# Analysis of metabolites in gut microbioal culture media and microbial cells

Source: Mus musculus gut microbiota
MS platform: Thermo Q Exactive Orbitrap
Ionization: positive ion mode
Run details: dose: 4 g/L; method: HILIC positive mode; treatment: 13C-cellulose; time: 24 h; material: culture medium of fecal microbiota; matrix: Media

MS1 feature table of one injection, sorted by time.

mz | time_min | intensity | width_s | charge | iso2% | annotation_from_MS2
332.309 | 2.05 | 9.4e6 | 10 | - | - |
334.325 | 2.05 | 9.2e6 | 9 | - | - |
329.282 | 2.05 | 8.1e6 | 14 | - | - |
312.283 | 2.05 | 7.9e6 | 14 | - | - |
524.161 | 2.08 | 5.7e7 | 14 | 1 | 26 |
303.275 | 2.08 | 4.8e7 | 10 | - | - |
598.180 | 2.08 | 4.5e7 | 13 | 1 | 35 |
285.264 | 2.08 | 3.1e7 | 10 | - | - |
536.164 | 2.08 | 2.9e7 | 13 | 1 | 32 |
462.146 | 2.08 | 1.6e7 | 13 | 1 | 21 |
302.272 | 2.08 | 1.5e7 | 10 | - | - |
331.297 | 2.08 | 1.3e7 | 11 | - | - |
406.294 | 2.08 | 1.1e7 | 10 | 1 | - | C24H40NO4+
284.261 | 2.08 | 1.0e7 | 10 | - | - |
429.088 | 2.08 | 8.5e6 | 13 | 1 | 22 |
267.254 | 2.08 | 7.9e6 | 9 | - | - |
327.266 | 2.08 | 6.1e6 | 19 | - | - |
595.348 | 2.10 | 4.2e7 | 10 | 1 | 7 |
610.183 | 2.10 | 4.1e7 | 13 | 1 | 34 |
684.201 | 2.10 | 1.5e7 | 16 | 1 | 45 |
287.280 | 2.13 | 5.7e7 | 10 | - | - |
269.269 | 2.13 | 5.4e7 | 10 | - | - |
593.332 | 2.13 | 5.1e7 | 10 | 1 | - |
391.284 | 2.13 | 4.1e7 | 10 | 1 | - |
408.310 | 2.13 | 2.5e7 | 11 | 1 | - | C24H42NO4+
305.291 | 2.13 | 2.1e7 | 9 | - | - |
286.277 | 2.13 | 1.8e7 | 10 | - | - |
268.266 | 2.13 | 1.7e7 | 10 | - | - |
261.123 | 2.13 | 1.4e7 | 10 | 1 | - | C14H17N2O3+
251.259 | 2.13 | 1.3e7 | 10 | - | - |
304.287 | 2.13 | 5.8e6 | 10 | - | - |
216.159 | 2.13 | 5.4e6 | 10 | 1 | - | C11H22NO3+
223.063 | 2.13 | 5.2e6 | 13 | - | - |
393.285 | 2.15 | 6.2e7 | 13 | 1 | 3 |
376.259 | 2.15 | 2.0e7 | 13 | 1 | - | C21H34N3O3+
591.317 | 2.15 | 1.2e7 | 10 | 1 | - |
366.334 | 2.15 | 9.2e6 | 10 | - | - |
351.323 | 2.15 | 8.8e6 | 10 | - | - |
247.107 | 2.17 | 1.1e7 | 9 | 1 | - | C13H15N2O3+
556.529 | 2.17 | 9.1e6 | 19 | 1 | - | C34H69NO4 [M+H]+
349.308 | 2.17 | 6.8e6 | 9 | - | - |
570.545 | 2.17 | 6.3e6 | 19 | 1 | 21 | C35H71NO4 [M+H]+
410.326 | 2.20 | 2.4e7 | 9 | 1 | - |
357.278 | 2.20 | 1.9e7 | 9 | 1 | - |
202.144 | 2.20 | 8.1e6 | 9 | 1 | - | C10H20NO3+
421.317 | 2.20 | 5.2e6 | 13 | - | - |
387.180 | 2.22 | 5.4e7 | 9 | 1 | 3 | C22H27O6+
404.206 | 2.22 | 4.3e7 | 9 | 1 | 3 | C22H30NO6+
307.201 | 2.22 | 3.0e7 | 7 | 1 | 7 |
432.237 | 2.22 | 1.3e7 | 9 | 1 | - |
165.091 | 2.22 | 1.2e7 | 13 | 1 | - |
303.170 | 2.22 | 1.1e7 | 11 | 1 | - |
429.372 | 2.22 | 7.8e6 | 10 | 1 | - |
305.185 | 2.24 | 4.1e7 | 7 | 1 | 3 |
180.102 | 2.24 | 4.1e7 | 7 | 1 | - | C10H14NO2+
149.023 | 2.24 | 1.5e7 | 13 | 1 | - |
316.211 | 2.24 | 1.3e7 | 9 | 1 | - |
177.055 | 2.27 | 1.4e7 | 7 | 1 | - |
119.086 | 2.27 | 7.6e6 | 7 | - | - |
328.223 | 2.27 | 5.5e6 | 7 | - | - |
426.321 | 2.29 | 1.6e7 | 7 | 1 | - | C24H44NO5+
373.273 | 2.29 | 1.1e7 | 17 | 1 | - |
188.128 | 2.29 | 5.5e6 | 11 | - | - | C9H18NO3+
343.295 | 2.29 | 5.4e6 | 7 | 1 | - | C19H39N2O3+
366.213 | 2.32 | 2.0e7 | 7 | 1 | 4 |
316.186 | 2.32 | 1.2e7 | 7 | - | - |
242.113 | 2.32 | 1.1e7 | 7 | 1 | - |
116.071 | 2.32 | 8.1e6 | 9 | - | - | C5H10NO2+
360.687 | 2.32 | 7.9e6 | 9 | 2 | - |
329.181 | 2.32 | 5.2e6 | 7 | - | - |
315.043 | 2.34 | 1.2e7 | 9 | 1 | - |
174.112 | 2.34 | 6.0e6 | 9 | - | - | C8H16NO3+
214.050 | 2.36 | 2.9e7 | 9 | 1 | - |
229.154 | 2.36 | 9.2e6 | 10 | 1 | - |
158.081 | 2.36 | 7.8e6 | 11 | - | - | C7H12NO3+
190.107 | 2.36 | 5.9e6 | 9 | 1 | - |
208.154 | 2.39 | 1.2e7 | 11 | 1 | - |
178.053 | 2.39 | 7.9e6 | 10 | 1 | 24 |
176.037 | 2.39 | 6.6e6 | 11 | 1 | 12 |
146.027 | 2.39 | 5.9e6 | 11 | - | - |
211.144 | 2.41 | 9.4e7 | 13 | 1 | - |
225.123 | 2.41 | 9.9e6 | 14 | 1 | - | C11H17N2O3+
215.139 | 2.41 | 7.9e6 | 16 | 1 | - |
291.100 | 2.41 | 5.5e6 | 10 | 1 | - | C11H19N2O5S+
171.076 | 2.41 | 5.4e6 | 11 | 1 | - |
197.128 | 2.43 | 6.6e7 | 14 | 1 | - |
230.113 | 2.43 | 3.7e7 | 10 | 1 | 2 |
242.149 | 2.43 | 2.5e7 | 11 | 1 | - |
229.100 | 2.46 | 1.1e8 | 13 | 1 | 4 | C10H17N2O2S+
245.128 | 2.46 | 7.8e7 | 13 | 1 | 1 |
192.159 | 2.46 | 7.3e7 | 14 | 1 | - | Triisopropanolamine, C9H21NO3 [M+H]+
181.097 | 2.46 | 2.9e7 | 13 | 1 | - | C9H13N2O2+
72.081 | 2.46 | 1.2e7 | 44 | - | - |
195.113 | 2.46 | 1.1e7 | 20 | 1 | 5 |
89.108 | 2.46 | 9.0e6 | 37 | 1 | - |
251.150 | 2.48 | 6.8e7 | 13 | 1 | - |
261.123 | 2.51 | 1.2e8 | 17 | 1 | 1 | C14H17N2O3+
228.134 | 2.51 | 1.7e7 | 13 | 1 | - |
238.118 | 2.51 | 1.2e7 | 13 | 1 | - |
156.138 | 2.51 | 1.2e7 | 16 | 1 | - | C9H18NO+
211.107 | 2.51 | 7.6e6 | 13 | 1 | - |
176.092 | 2.51 | 6.3e6 | 17 | - | - | C7H14NO4+
238.099 | 2.53 | 7.6e7 | 29 | 1 | 33 | C13H16ClNO [M+H]+
169.097 | 2.53 | 3.9e7 | 27 | 1 | - |
255.145 | 2.53 | 1.4e7 | 13 | 1 | - | C11H19N4O3+
74.097 | 2.53 | 6.2e6 | 7 | - | - |
235.118 | 2.55 | 1.9e8 | 13 | 1 | 1 | Cyclo(his-pro), C11H14N4O2 [M+H]+
199.107 | 2.55 | 3.8e7 | 14 | 1 | - |
201.123 | 2.55 | 6.0e6 | 16 | 1 | - | C9H17N2O3+
114.092 | 2.58 | 7.5e6 | 30 | 1 | - | C6H12NO+
144.048 | 2.60 | 5.6e7 | 23 | 1 | 4 |
155.081 | 2.60 | 1.5e7 | 13 | 1 | - |
167.092 | 2.62 | 1.3e7 | 9 | 1 | - |
141.066 | 2.65 | 2.0e8 | 14 | 1 | - |
123.055 | 2.65 | 5.7e7 | 14 | 1 | - |
185.092 | 2.65 | 2.8e7 | 10 | 1 | - | C8H13N2O3+
212.103 | 2.65 | 1.7e7 | 10 | 1 | - |
142.069 | 2.65 | 1.4e7 | 14 | 1 | - |
100.076 | 2.65 | 1.1e7 | 21 | 1 | - |
212.095 | 2.65 | 9.4e6 | 30 | 1 | - |
195.076 | 2.65 | 5.3e6 | 10 | 1 | - |
120.081 | 2.82 | 8.4e6 | 24 | 1 | - | C8H10N+
166.086 | 2.86 | 1.8e7 | 23 | - | - | C9H11NO2 [M+H]+
183.091 | 2.89 | 7.9e6 | 16 | 1 | - |
74.097 | 2.93 | 1.4e7 | 21 | - | - |
86.097 | 3.08 | 1.0e7 | 11 | - | - |
169.097 | 3.22 | 6.6e6 | 13 | - | - |
100.076 | 3.34 | 7.4e6 | 7 | - | - |
86.097 | 3.36 | 1.4e7 | 6 | - | - |
74.097 | 3.41 | 3.3e7 | 37 | 1 | - |
408.310 | 3.60 | 1.0e7 | 21 | - | - |
305.290 | 3.62 | 1.2e7 | 11 | - | - |
436.385 | 3.62 | 6.3e6 | 13 | 1 | - |
287.280 | 3.65 | 3.7e7 | 11 | - | - |
269.269 | 3.65 | 3.6e7 | 11 | - | - |
74.097 | 3.65 | 3.0e7 | 14 | - | - |
268.266 | 3.65 | 1.2e7 | 11 | - | - |
286.277 | 3.65 | 1.2e7 | 11 | - | - |
251.259 | 3.65 | 8.6e6 | 11 | - | - |
350.348 | 3.65 | 5.2e6 | 14 | - | - |
122.097 | 3.67 | 8.7e6 | 26 | 1 | - |
522.378 | 3.70 | 6.3e6 | 16 | 1 | 6 |
279.231 | 3.70 | 5.3e6 | 16 | 1 | - |
391.283 | 3.72 | 2.7e7 | 13 | 1 | 4 | 12-Ketolithocholic acid, C24H38O4 [M+H]+
138.091 | 3.72 | 1.0e7 | 14 | 1 | - |
192.159 | 3.77 | 1.9e7 | 14 | 1 | - | C9H22NO3+
188.074 | 3.79 | 9.2e6 | 7 | - | - | C8H14NO2S+
366.334 | 3.79 | 5.8e6 | 9 | - | - |
231.170 | 3.79 | 5.7e6 | 13 | 1 | - |
351.323 | 3.79 | 5.6e6 | 9 | - | - |
426.428 | 3.82 | 3.1e7 | 9 | - | - |
425.425 | 3.82 | 1.7e7 | 9 | - | - |
307.201 | 3.82 | 1.6e7 | 6 | 1 | 5 |
147.055 | 3.82 | 8.9e6 | 9 | - | - |
170.075 | 3.82 | 7.8e6 | 7 | - | - |
300.289 | 3.82 | 7.7e6 | 6 | - | - |
221.110 | 3.84 | 1.8e8 | 6 | 1 | 4 |
428.444 | 3.84 | 9.1e7 | 7 | - | - |
427.441 | 3.84 | 4.6e7 | 7 | - | - |
110.060 | 3.84 | 9.8e6 | 7 | - | - |
100.076 | 3.84 | 9.1e6 | 31 | - | - |
197.128 | 3.84 | 7.9e6 | 10 | 1 | - |
400.357 | 3.84 | 7.8e6 | 7 | 1 | - |
440.407 | 3.84 | 6.8e6 | 7 | - | - |
235.119 | 3.86 | 6.8e8 | 7 | 1 | - | Cyclo(his-pro), C11H14N4O2 [M+H]+
251.150 | 3.86 | 2.6e8 | 6 | 1 | 1 |
261.123 | 3.86 | 1.0e8 | 6 | 1 | - | C14H17N2O3+
242.150 | 3.86 | 1.0e8 | 6 | 1 | - |
228.134 | 3.86 | 8.4e7 | 6 | 1 | - |
315.043 | 3.86 | 7.1e7 | 6 | 1 | 5 |
167.093 | 3.86 | 4.8e7 | 6 | - | - |
238.118 | 3.86 | 4.7e7 | 9 | 1 | - | C11H16N3O3+
214.050 | 3.86 | 4.0e7 | 7 | 1 | - |
225.123 | 3.86 | 3.9e7 | 6 | 1 | - | C11H17N2O3+
199.108 | 3.86 | 3.8e7 | 7 | 1 | - |
211.108 | 3.86 | 3.0e7 | 6 | 1 | - |
214.118 | 3.86 | 2.9e7 | 7 | 1 | - |
237.134 | 3.86 | 2.7e7 | 6 | 1 | - |
276.134 | 3.86 | 2.1e7 | 7 | 1 | - | C14H18N3O3+
595.348 | 3.86 | 2.0e7 | 7 | 1 | 8 |
180.102 | 3.86 | 2.0e7 | 7 | 1 | - |
288.289 | 3.86 | 1.8e7 | 6 | 1 | - |
302.305 | 3.86 | 1.7e7 | 6 | 1 | - |
245.095 | 3.86 | 1.7e7 | 6 | - | - |
226.118 | 3.86 | 1.6e7 | 7 | - | - |
305.185 | 3.86 | 1.6e7 | 7 | 1 | - |
123.055 | 3.86 | 1.5e7 | 6 | - | - | C6H7N2O+
202.180 | 3.86 | 1.4e7 | 6 | 1 | - | C11H24NO2+
197.092 | 3.86 | 1.4e7 | 7 | - | - |
155.081 | 3.86 | 1.3e7 | 7 | - | - |
410.326 | 3.86 | 1.2e7 | 7 | 1 | - |
285.134 | 3.86 | 1.2e7 | 4 | - | - |
137.107 | 3.86 | 1.2e7 | 6 | - | - |
142.026 | 3.86 | 1.2e7 | 7 | - | - |
140.082 | 3.86 | 1.1e7 | 7 | - | - | C6H10N3O+
357.278 | 3.86 | 1.1e7 | 6 | 1 | - |
269.106 | 3.86 | 1.0e7 | 4 | - | - |
201.123 | 3.86 | 1.0e7 | 9 | - | - |
126.055 | 3.86 | 9.7e6 | 7 | - | - | C6H8NO2+
125.071 | 3.86 | 9.2e6 | 7 | - | - |
236.116 | 3.86 | 9.1e6 | 6 | - | - |
208.154 | 3.86 | 8.8e6 | 6 | - | - |
262.118 | 3.86 | 8.7e6 | 4 | - | - |
147.076 | 3.86 | 8.5e6 | 6 | - | - |
303.170 | 3.86 | 8.5e6 | 7 | 1 | - |
157.097 | 3.86 | 8.3e6 | 6 | - | - |
86.061 | 3.86 | 8.0e6 | 6 | - | - |
169.097 | 3.86 | 7.1e6 | 9 | - | - |
243.087 | 3.86 | 6.6e6 | 6 | - | - |
181.097 | 3.86 | 6.6e6 | 6 | - | - |
290.296 | 3.86 | 6.4e6 | 4 | - | - |
259.107 | 3.86 | 6.1e6 | 6 | - | - |
328.222 | 3.86 | 6.0e6 | 6 | - | - |
195.113 | 3.86 | 5.7e6 | 7 | - | - |
146.060 | 3.86 | 5.6e6 | 6 | - | - |
209.092 | 3.86 | 5.4e6 | 10 | - | - |
442.423 | 3.86 | 5.2e6 | 7 | - | - |
255.145 | 3.89 | 5.1e7 | 10 | 1 | - | C11H19N4O3+
185.092 | 3.89 | 4.8e7 | 6 | 1 | - | C8H13N2O3+
171.149 | 3.89 | 3.4e7 | 10 | 1 | - |
593.332 | 3.89 | 3.1e7 | 7 | 1 | - |
195.076 | 3.89 | 2.0e7 | 9 | 1 | - | C9H11N2O3+
426.321 | 3.89 | 1.5e7 | 6 | - | - |
373.273 | 3.89 | 1.2e7 | 6 | 1 | - |
591.317 | 3.89 | 1.0e7 | 6 | 1 | - |
213.123 | 3.89 | 9.2e6 | 7 | 1 | 33 |
360.191 | 3.89 | 8.4e6 | 9 | 1 | - |
170.081 | 3.89 | 6.9e6 | 9 | - | - |
263.139 | 3.89 | 5.5e6 | 10 | 1 | - |
176.037 | 3.91 | 1.3e7 | 4 | 1 | 20 | C6H10NO3S+
212.103 | 3.93 | 6.6e7 | 10 | 1 | - | C9H14N3O3+
316.186 | 3.93 | 1.3e7 | 13 | 1 | - |
260.052 | 3.93 | 9.4e6 | 9 | 1 | - |
116.071 | 3.93 | 7.0e6 | 16 | - | - | C5H10NO2+
147.086 | 3.93 | 5.2e6 | 7 | - | - |
113.071 | 3.96 | 2.2e7 | 7 | 1 | - | C5H9N2O+
176.037 | 3.96 | 2.0e7 | 6 | 1 | 13 | C6H10NO3S+
229.154 | 3.96 | 1.7e7 | 10 | 1 | - |
366.213 | 3.96 | 1.6e7 | 11 | 1 | - |
179.048 | 3.96 | 9.8e6 | 9 | - | - |
227.081 | 3.98 | 1.2e7 | 9 | 1 | - |
227.139 | 4.01 | 5.9e6 | 11 | 1 | - |
150.077 | 4.03 | 9.4e6 | 9 | 1 | - |
146.027 | 4.05 | 2.6e7 | 9 | 1 | 30 |
219.134 | 4.05 | 1.4e7 | 9 | 1 | - | C9H19N2O4+
190.107 | 4.05 | 1.2e7 | 9 | 1 | 8 | C8H16NO4+
158.081 | 4.05 | 9.8e6 | 10 | 1 | 5 | C7H12NO3+
155.081 | 4.05 | 8.3e6 | 9 | 1 | - |
175.108 | 4.05 | 7.9e6 | 9 | 1 | - | C7H15N2O3+
226.118 | 4.05 | 7.6e6 | 9 | 1 | - | C10H16N3O3+
209.092 | 4.05 | 5.2e6 | 10 | - | - |
86.097 | 4.08 | 3.4e7 | 11 | - | - |
178.053 | 4.08 | 3.0e7 | 10 | 1 | 22 |
128.071 | 4.08 | 8.3e6 | 14 | 1 | - | C6H10NO2+
215.139 | 4.08 | 7.2e6 | 33 | 1 | - | C10H19N2O3+
118.032 | 4.08 | 7.0e6 | 11 | 1 | - |
162.058 | 4.08 | 5.3e6 | 16 | - | - | C6H12NO2S+
309.147 | 4.10 | 7.8e6 | 10 | 1 | 25 |
221.092 | 4.10 | 5.4e6 | 11 | 1 | - |
329.181 | 4.12 | 6.9e6 | 27 | 1 | - | C14H25N4O5+
120.081 | 4.12 | 6.5e6 | 19 | - | - |
134.027 | 4.17 | 5.7e6 | 7 | - | - |
227.102 | 4.20 | 1.3e7 | 19 | 1 | - | C10H15N2O4+
217.064 | 4.20 | 7.3e6 | 17 | 1 | 5 |
183.033 | 4.22 | 5.5e6 | 10 | 1 | - |
118.053 | 4.24 | 7.0e6 | 9 | - | - |
99.056 | 4.24 | 6.0e6 | 10 | 1 | - |
200.103 | 4.29 | 2.6e7 | 10 | 1 | 2 | C8H14N3O3+
183.076 | 4.29 | 2.2e7 | 10 | 1 | - | C8H11N2O3+
161.968 | 4.29 | 7.8e6 | 23 | 1 | 10 |
176.037 | 4.31 | 1.1e7 | 21 | 1 | 5 | C6H10NO3S+
171.076 | 4.31 | 8.0e6 | 10 | - | - | C7H11N2O3+
134.027 | 4.31 | 7.8e6 | 13 | - | - |
72.081 | 4.31 | 6.1e6 | 20 | 1 | - |
118.086 | 4.31 | 5.7e6 | 79 | - | - |
179.047 | 4.31 | 5.4e6 | 20 | - | - |
229.064 | 4.34 | 7.1e6 | 17 | 1 | 5 |
209.103 | 4.39 | 2.5e7 | 14 | 1 | - | C9H13N4O2+
397.219 | 4.39 | 5.3e6 | 23 | 1 | - |
191.048 | 4.43 | 1.6e7 | 10 | 1 | 5 | C6H11N2O3S+
146.027 | 4.43 | 8.6e6 | 9 | 1 | - |
229.097 | 4.46 | 9.0e7 | 14 | 1 | 1 |
171.076 | 4.46 | 4.8e7 | 9 | 1 | - |
221.092 | 4.46 | 1.2e7 | 9 | 1 | - |
144.065 | 4.46 | 8.8e6 | 14 | 1 | 5 |
146.081 | 4.46 | 8.5e6 | 10 | 1 | - |
136.062 | 4.48 | 1.0e8 | 11 | 1 | 7 |
231.112 | 4.48 | 3.1e7 | 13 | 1 | 1 |
159.076 | 4.48 | 1.1e7 | 13 | 1 | - | C6H11N2O3+
139.072 | 4.48 | 5.9e6 | 13 | - | - |
156.065 | 4.48 | 5.8e6 | 14 | 1 | - | C7H10NO3+
114.066 | 4.60 | 2.6e7 | 7 | 1 | - |
166.072 | 4.62 | 1.4e7 | 14 | 1 | - |
70.066 | 4.62 | 5.5e6 | 6 | - | - |
123.055 | 4.65 | 6.2e6 | 7 | - | - |
86.097 | 4.72 | 7.7e7 | 9 | - | - |
133.105 | 4.72 | 2.0e7 | 46 | - | - |
70.066 | 4.74 | 1.1e7 | 7 | 1 | - |
126.066 | 4.74 | 9.7e6 | 4 | - | - | C5H8N3O+
227.066 | 4.74 | 5.4e6 | 11 | 1 | - |
239.113 | 4.77 | 2.7e7 | 19 | 1 | - |
121.084 | 4.79 | 9.9e6 | 9 | - | - |
115.087 | 4.81 | 2.6e8 | 17 | - | - | C5H11N2O+
186.087 | 4.81 | 6.2e6 | 19 | 1 | - | C7H12N3O3+
169.060 | 4.81 | 5.6e6 | 17 | 1 | - |
86.097 | 4.89 | 7.6e7 | 14 | - | - |
116.090 | 4.89 | 1.6e7 | 17 | 1 | - |
251.124 | 4.89 | 9.2e6 | 10 | - | - |
126.066 | 4.91 | 9.9e7 | 13 | 1 | - |
123.055 | 4.96 | 7.8e6 | 20 | - | - |
131.049 | 4.98 | 6.3e6 | 11 | - | - |
118.086 | 5.00 | 7.7e6 | 36 | - | - |
72.082 | 5.00 | 6.5e6 | 16 | - | - |
86.097 | 5.03 | 1.1e8 | 7 | 1 | - |
166.086 | 5.05 | 6.9e8 | 21 | 1 | - |
120.081 | 5.05 | 3.7e8 | 21 | 1 | - | C8H10N+
141.066 | 5.08 | 3.0e7 | 40 | - | - | C6H9N2O2+
149.060 | 5.08 | 1.1e7 | 21 | 1 | - |
89.108 | 5.08 | 5.2e6 | 34 | 1 | - | C4H13N2+
195.087 | 5.10 | 2.5e7 | 14 | 1 | - | C8H11N4O2+
141.066 | 5.15 | 2.7e7 | 6 | - | - | C6H9N2O2+
137.046 | 5.15 | 1.8e7 | 9 | 1 | 8 |
87.100 | 5.15 | 8.0e6 | 10 | - | - |
86.097 | 5.22 | 2.1e8 | 11 | - | - |
132.095 | 5.22 | 5.1e6 | 29 | - | - |
213.087 | 5.24 | 1.2e7 | 16 | - | - |
123.055 | 5.24 | 9.9e6 | 17 | - | - |
230.113 | 5.27 | 3.8e7 | 14 | 1 | - | C9H16N3O4+
133.105 | 5.31 | 7.4e7 | 6 | - | - |
141.066 | 5.34 | 3.7e7 | 10 | - | - | C6H9N2O2+
86.097 | 5.36 | 3.8e8 | 9 | 1 | - |
182.081 | 5.36 | 1.2e7 | 26 | 1 | 19 |
123.055 | 5.36 | 1.1e7 | 17 | - | - |
72.081 | 5.36 | 8.4e6 | 17 | - | - |
156.077 | 5.36 | 7.5e6 | 14 | 1 | - | C6H10N3O2+
86.097 | 5.41 | 4.5e8 | 6 | 1 | - |
216.097 | 5.41 | 3.5e7 | 14 | 1 | - |
133.099 | 5.41 | 5.5e6 | 9 | - | - |
199.071 | 5.43 | 1.0e7 | 14 | - | - | C8H11N2O4+
247.107 | 5.43 | 6.2e6 | 20 | - | - | C13H15N2O3+
347.192 | 5.43 | 5.5e6 | 13 | 1 | - |
132.102 | 5.50 | 2.1e9 | 14 | 1 | - | C6H14NO2+
86.097 | 5.50 | 6.1e8 | 6 | - | - |
159.113 | 5.50 | 6.4e6 | 34 | - | - | C7H15N2O2+
212.095 | 5.53 | 1.4e7 | 56 | - | - |
111.044 | 5.55 | 8.2e6 | 16 | 1 | - | C6H7O2+
132.109 | 5.55 | 6.3e6 | 27 | - | - |
86.097 | 5.57 | 6.6e8 | 13 | 1 | - |
213.077 | 5.57 | 4.8e7 | 14 | 1 | - |
132.107 | 5.57 | 1.8e7 | 29 | 1 | 55 |
132.143 | 5.57 | 6.2e6 | 20 | - | - |
133.105 | 5.60 | 1.6e8 | 20 | 1 | - |
132.062 | 5.60 | 6.4e6 | 23 | - | - |
132.110 | 5.60 | 5.1e6 | 19 | - | - |
266.124 | 5.62 | 1.5e7 | 14 | - | - | C11H16N5O3+
132.097 | 5.62 | 1.4e7 | 17 | - | - |
141.066 | 5.69 | 4.7e7 | 16 | - | - |
72.081 | 5.69 | 9.8e6 | 16 | - | - |
87.100 | 5.72 | 2.4e7 | 7 | - | - |
154.072 | 5.74 | 2.4e7 | 7 | - | - | C5H7N5O [M+H]+
118.086 | 5.76 | 1.1e8 | 19 | 1 | 1 |
123.055 | 5.76 | 1.3e7 | 6 | - | - | C6H7N2O+
184.064 | 5.76 | 9.6e6 | 14 | 1 | - |
86.097 | 5.84 | 5.5e8 | 7 | - | - |
72.081 | 5.84 | 1.2e7 | 6 | - | - |
241.154 | 5.84 | 7.9e6 | 34 | 1 | - |
112.051 | 5.84 | 6.2e6 | 13 | - | - |
225.098 | 5.86 | 8.4e7 | 17 | 1 | 1 | C9H13N4O3+
154.072 | 5.86 | 4.0e7 | 7 | 1 | - | C5H7N5O [M+H]+
132.097 | 5.88 | 1.4e7 | 26 | - | - |
86.094 | 5.88 | 5.8e6 | 17 | - | - |
141.066 | 5.91 | 7.5e7 | 10 | - | - |
130.086 | 5.91 | 1.8e7 | 34 | - | - | C6H12NO2+
221.092 | 5.91 | 1.3e7 | 20 | 1 | - |
86.097 | 5.95 | 6.1e8 | 11 | 1 | 1 |
133.105 | 5.98 | 1.3e8 | 7 | 1 | - |
72.081 | 5.98 | 1.0e7 | 10 | - | - |
86.097 | 6.00 | 6.5e8 | 6 | - | - |
69.071 | 6.00 | 1.1e7 | 11 | - | - |
132.142 | 6.00 | 5.9e6 | 14 | - | - |
214.002 | 6.00 | 5.5e6 | 36 | - | - |
266.124 | 6.03 | 2.9e7 | 14 | 1 | 1 | C11H16N5O3+
187.107 | 6.05 | 1.7e7 | 11 | 1 | - | C8H15N2O3+
252.108 | 6.07 | 4.0e7 | 13 | 1 | - |
89.108 | 6.07 | 5.4e6 | 67 | - | - | C4H13N2+
217.097 | 6.10 | 1.1e7 | 14 | - | - |
133.105 | 6.14 | 5.0e7 | 6 | - | - |
87.100 | 6.14 | 1.6e7 | 4 | - | - |
72.081 | 6.17 | 1.8e7 | 11 | - | - |
138.055 | 6.17 | 9.6e6 | 13 | 1 | - |
392.148 | 6.17 | 7.7e6 | 11 | 1 | - |
305.116 | 6.22 | 2.6e7 | 10 | 1 | 4 | C12H21N2O5S+
129.102 | 6.22 | 1.6e7 | 9 | 1 | - |
275.105 | 6.22 | 8.1e6 | 9 | 1 | 5 | C11H19N2O4S+
87.100 | 6.22 | 6.1e6 | 6 | - | - |
148.042 | 6.24 | 7.1e6 | 10 | 1 | - | C5H10NO2S+
141.066 | 6.31 | 1.5e9 | 10 | 1 | - |
123.055 | 6.31 | 4.4e8 | 10 | 1 | - |
216.098 | 6.31 | 3.8e7 | 20 | 1 | - | C8H14N3O4+
199.071 | 6.31 | 2.3e7 | 19 | 1 | - | C8H11N2O4+
